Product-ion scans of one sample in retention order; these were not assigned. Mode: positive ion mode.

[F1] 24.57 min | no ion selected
mz:635.80 ab:100
mz:854.50 ab:100

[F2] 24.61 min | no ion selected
mz:608.60 ab:100
mz:649.80 ab:100
mz:652.60 ab:100

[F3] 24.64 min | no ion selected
mz:894.70 ab:100

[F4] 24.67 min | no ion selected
mz:652.40 ab:100
mz:705.00 ab:100

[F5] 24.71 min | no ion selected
mz:1039.10 ab:100

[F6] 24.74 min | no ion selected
mz:510.60 ab:100
mz:552.30 ab:100

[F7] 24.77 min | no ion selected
mz:496.90 ab:100
mz:664.50 ab:100

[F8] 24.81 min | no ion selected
mz:679.70 ab:100
mz:693.00 ab:100
mz:838.70 ab:100

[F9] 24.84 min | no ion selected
mz:536.80 ab:50
mz:681.00 ab:100
mz:732.90 ab:50
mz:921.00 ab:100

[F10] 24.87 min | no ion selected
mz:694.90 ab:100
mz:937.90 ab:100

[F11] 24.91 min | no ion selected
mz:704.90 ab:100
mz:705.10 ab:100
mz:873.20 ab:100

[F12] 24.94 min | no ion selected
mz:539.00 ab:100

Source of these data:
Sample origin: Homo sapiens
Acquired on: ABI Sciex 4000 QTrap
Sample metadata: material: cultured human fibroblasts; method: reversed phase, PC detection; chromatography: Reversed phase; Aquity BEH C18 (150 × 1.0 mm, 1.7 μm)
Title: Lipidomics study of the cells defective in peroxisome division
